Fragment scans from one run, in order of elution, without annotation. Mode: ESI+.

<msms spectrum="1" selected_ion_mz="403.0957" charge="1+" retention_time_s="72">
<Mz>62.9829 133.0242 229.0090 233.0403 234.0437 247.0557 275.0510</Mz>
<int>51 6 22 100 9 9 6</int>
</msms>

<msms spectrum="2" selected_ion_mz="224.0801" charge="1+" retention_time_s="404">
<Mz>56.0506 60.9348 65.9406 67.0410 67.0427 83.1056 85.9793 98.0263 104.0536 111.0145 112.0179 113.0102 120.0962 133.0323 133.9028 142.9134 150.0588 176.1108 222.0248 224.0801</Mz>
<int>3 2 2 2 3 3 2 2 19 17 4 22 2 3 2 3 12 3 17 100</int>
</msms>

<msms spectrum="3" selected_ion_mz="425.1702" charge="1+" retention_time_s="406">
<Mz>145.0767 224.0802 225.0838</Mz>
<int>11 100 10</int>
</msms>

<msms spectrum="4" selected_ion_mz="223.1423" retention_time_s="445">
<Mz>70.0662 75.9006 95.8770 109.9341 111.0144 112.0179 112.0223 112.0876 113.0103 157.8445 166.0498 189.0286 189.0444 223.1423</Mz>
<int>4 1 1 1 7 3 4 3 5 1 1 1 1 100</int>
</msms>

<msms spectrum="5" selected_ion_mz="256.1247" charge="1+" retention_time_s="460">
<Mz>53.0152 66.9063 73.9639 78.9100 144.0691 145.0765 148.1293 207.1069 211.8071 230.9263 238.1344 241.2779 256.1250</Mz>
<int>3 4 4 4 9 8 4 4 4 4 41 4 100</int>
</msms>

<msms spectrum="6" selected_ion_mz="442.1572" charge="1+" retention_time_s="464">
<Mz>262.0909 278.1104 294.0811 396.1519 397.1555 442.1574</Mz>
<int>5 3 4 24 5 100</int>
</msms>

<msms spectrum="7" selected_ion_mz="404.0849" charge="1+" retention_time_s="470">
<Mz>62.9829 96.0065 233.0405 263.0995 278.1099 279.1134 285.0812 300.0920 301.0949 304.1256 305.1288 404.0851</Mz>
<int>5 8 5 4 81 14 5 23 3 100 17 59</int>
</msms>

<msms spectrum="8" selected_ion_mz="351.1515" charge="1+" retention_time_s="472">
<Mz>333.1408 334.1443 351.1515</Mz>
<int>100 22 83</int>
</msms>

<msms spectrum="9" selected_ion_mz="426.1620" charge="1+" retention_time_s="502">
<Mz>261.0220 262.0909 294.0813 355.0646 380.1569 381.1602 426.1623</Mz>
<int>2 4 4 2 30 7 100</int>
</msms>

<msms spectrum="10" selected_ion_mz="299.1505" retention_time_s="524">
<Mz>58.0663 86.0974 140.1440 143.0611 186.0668 187.0704 211.0584 225.0743 270.1031 271.0797 271.1110 272.1187 273.1225 297.1147 299.1507</Mz>
<int>3 4 1 1 19 1 8 3 18 5 13 6 1 2 100</int>
</msms>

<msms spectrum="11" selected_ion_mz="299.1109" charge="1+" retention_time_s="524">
<Mz>58.0662 86.0974 140.1442 143.0610 144.0689 145.0765 160.0873 186.0668 187.0703 211.0585 225.0741 256.1449 270.1031 271.0795 271.1109 272.1187 273.1220 297.1142 299.1108</Mz>
<int>4 6 2 2 2 2 2 33 2 10 5 1 43 7 15 13 2 7 100</int>
</msms>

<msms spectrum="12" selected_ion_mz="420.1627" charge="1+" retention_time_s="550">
<Mz>130.0658 158.0718 159.0750 263.0991 264.1024 276.0945 402.1357 420.1631</Mz>
<int>4 96 8 100 17 7 13 27</int>
</msms>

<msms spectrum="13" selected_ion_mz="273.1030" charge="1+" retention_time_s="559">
<Mz>245.1075 273.1028</Mz>
<int>1 100</int>
</msms>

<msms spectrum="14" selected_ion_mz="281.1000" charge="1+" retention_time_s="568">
<Mz>219.0576 220.0609 279.0939 281.1003</Mz>
<int>12 4 100 9</int>
</msms>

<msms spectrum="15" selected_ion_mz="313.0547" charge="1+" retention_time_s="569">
<Mz>59.0615 219.0575 235.0076 253.0185 254.0221 255.0155 273.1028 297.1139 313.0550</Mz>
<int>2 3 1 10 1 2 9 1 100</int>
</msms>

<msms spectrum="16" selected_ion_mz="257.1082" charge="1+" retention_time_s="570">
<Mz>186.0669 187.0704 255.0916 257.1079</Mz>
<int>20 3 1 100</int>
</msms>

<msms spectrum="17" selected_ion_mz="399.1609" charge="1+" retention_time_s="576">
<Mz>118.1232 270.1033 399.1611</Mz>
<int>1 3 100</int>
</msms>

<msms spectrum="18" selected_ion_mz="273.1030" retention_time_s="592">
<Mz>272.1189 273.1029 273.1218</Mz>
<int>76 100 20</int>
</msms>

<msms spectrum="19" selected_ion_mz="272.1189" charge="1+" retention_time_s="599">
<Mz>255.0924 272.1187</Mz>
<int>1 100</int>
</msms>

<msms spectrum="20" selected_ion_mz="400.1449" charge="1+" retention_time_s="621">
<Mz>244.8599 289.0976 331.1085 345.1232 372.1487 400.1448</Mz>
<int>1 5 2 3 1 100</int>
</msms>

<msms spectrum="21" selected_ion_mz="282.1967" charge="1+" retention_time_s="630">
<Mz>116.0505 143.0608 219.0577 220.0608 221.0639 280.0974 282.1971</Mz>
<int>1 2 1 3 1 18 100</int>
</msms>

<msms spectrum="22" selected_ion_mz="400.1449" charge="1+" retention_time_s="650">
<Mz>231.0923 372.1485 400.1449</Mz>
<int>5 1 100</int>
</msms>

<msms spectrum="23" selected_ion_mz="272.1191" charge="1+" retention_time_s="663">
<Mz>68.0294 272.1188</Mz>
<int>1 100</int>
</msms>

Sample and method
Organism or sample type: Homo sapiens
Mass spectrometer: Q Exactive
Material: cultured cells
Project: Data for: Short-chain fatty acids activate acetyltransferase p300/CBP
